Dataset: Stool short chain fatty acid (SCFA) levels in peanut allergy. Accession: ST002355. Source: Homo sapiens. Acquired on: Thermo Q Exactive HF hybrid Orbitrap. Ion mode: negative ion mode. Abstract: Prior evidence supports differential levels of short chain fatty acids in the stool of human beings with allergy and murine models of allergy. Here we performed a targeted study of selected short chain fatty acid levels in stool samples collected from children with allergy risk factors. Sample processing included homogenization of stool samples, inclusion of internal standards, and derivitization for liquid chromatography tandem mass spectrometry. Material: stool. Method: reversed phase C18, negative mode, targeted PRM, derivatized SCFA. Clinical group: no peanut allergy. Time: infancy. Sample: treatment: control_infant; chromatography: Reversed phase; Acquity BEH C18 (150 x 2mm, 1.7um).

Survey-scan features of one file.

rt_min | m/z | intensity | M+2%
9.48 | 153.9324 | 4.7e3 | -
9.49 | 383.2080 | 1.4e4 | -
9.49 | 428.0982 | 1.2e4 | -
9.49 | 485.0598 | 1.0e4 | -
9.49 | 499.3282 | 6.6e3 | -
9.49 | 461.1598 | 6.3e3 | -
9.49 | 329.8386 | 1.0e4 | -
9.49 | 157.0497 | 7.8e3 | -
9.49 | 323.9006 | 6.9e3 | -
9.49 | 193.9317 | 6.2e3 | -
9.50 | 300.0992 | 2.1e4 | -
9.50 | 244.9478 | 8.9e3 | -
9.50 | 305.9179 | 7.0e3 | -
9.50 | 180.9291 | 6.9e3 | -
9.50 | 277.1844 | 5.4e3 | -
9.50 | 478.1333 | 5.2e3 | -
9.50 | 255.9219 | 1.2e4 | -
9.50 | 182.9209 | 7.4e3 | -
9.50 | 309.8566 | 7.3e3 | -
9.50 | 451.1144 | 7.2e3 | -
9.50 | 266.9100 | 6.1e3 | -
9.50 | 237.9244 | 5.6e3 | -
9.50 | 199.9392 | 5.5e3 | -
9.50 | 328.1673 | 5.3e3 | -
9.51 | 355.1223 | 2.0e4 | -
9.51 | 227.1286 | 1.1e4 | -
9.51 | 294.9150 | 9.6e3 | -
9.51 | 171.0267 | 8.0e3 | -
9.51 | 204.9563 | 7.4e3 | -
9.51 | 437.8489 | 6.4e3 | -
9.51 | 459.8847 | 5.4e3 | -
9.51 | 152.9245 | 1.7e4 | -
9.51 | 436.8773 | 1.5e4 | -
9.52 | 343.8673 | 1.4e4 | -
9.52 | 170.9847 | 1.3e4 | -
9.52 | 323.9095 | 1.1e4 | -
9.52 | 230.7663 | 1.0e4 | -
9.52 | 356.1621 | 1.8e4 | -
9.52 | 174.9965 | 1.4e4 | -
9.52 | 400.9096 | 1.4e4 | -
9.52 | 154.8976 | 1.1e4 | -
9.54 | 348.0407 | 2.3e4 | -
9.54 | 277.0150 | 2.2e4 | -
9.54 | 182.9767 | 1.9e4 | -
9.54 | 450.0377 | 1.9e4 | -
9.55 | 353.1036 | 2.5e4 | -
9.55 | 347.0503 | 2.5e4 | -
9.55 | 246.9647 | 2.4e4 | -
9.55 | 278.0935 | 2.4e4 | -
9.55 | 421.1038 | 1.4e4 | -
9.55 | 327.1392 | 2.0e4 | -
9.55 | 379.9222 | 1.6e4 | -
9.56 | 326.9041 | 2.2e4 | -
9.56 | 369.0809 | 2.1e4 | -
9.57 | 173.1176 | 1.9e4 | -
9.57 | 174.9141 | 1.8e4 | -
9.59 | 365.9847 | 2.4e4 | -
9.59 | 213.0149 | 1.3e4 | -
9.59 | 281.1373 | 1.8e4 | -
9.59 | 154.9178 | 1.2e4 | -
9.60 | 257.1031 | 8.3e3 | -
9.60 | 242.1760 | 7.9e3 | -
9.60 | 257.1758 | 7.2e3 | -
9.60 | 282.9537 | 5.3e3 | -
9.61 | 185.0813 | 8.7e3 | -
9.61 | 339.9088 | 7.5e3 | -
9.61 | 411.8551 | 7.2e3 | -
9.61 | 271.0814 | 6.3e3 | -
9.61 | 230.7662 | 6.1e3 | -
9.61 | 292.8707 | 6.1e3 | -
9.61 | 154.0137 | 5.3e3 | -
9.61 | 185.0426 | 4.7e3 | -
9.61 | 459.8849 | 5.1e3 | -
9.62 | 190.9467 | 8.4e3 | -
9.62 | 234.7614 | 6.4e3 | -
9.62 | 235.9923 | 5.4e3 | -
9.62 | 198.0788 | 4.8e3 | -
9.62 | 286.9700 | 6.2e3 | -
9.62 | 237.9244 | 5.0e3 | -
9.63 | 222.9109 | 6.0e3 | -
9.63 | 254.9057 | 5.9e3 | -
9.63 | 385.1331 | 5.7e3 | -
9.63 | 308.1565 | 8.1e3 | -
9.63 | 323.1502 | 7.4e3 | -
9.63 | 316.9063 | 5.0e3 | -
9.63 | 210.9367 | 5.0e3 | -
9.63 | 309.8704 | 4.8e3 | -
9.63 | 325.1119 | 4.7e3 | -
9.63 | 174.9141 | 1.2e4 | -
9.63 | 339.1274 | 6.9e3 | -
9.63 | 171.0267 | 6.5e3 | -
9.63 | 225.9155 | 5.3e3 | -
9.63 | 228.9939 | 5.1e3 | -
9.64 | 274.9604 | 7.7e3 | -
9.64 | 183.0269 | 6.3e3 | -
9.65 | 444.8915 | 5.9e3 | -
9.65 | 432.8656 | 5.0e3 | -
9.65 | 171.8312 | 7.5e3 | -
9.65 | 279.0852 | 5.5e3 | -
9.65 | 309.1323 | 5.4e3 | -
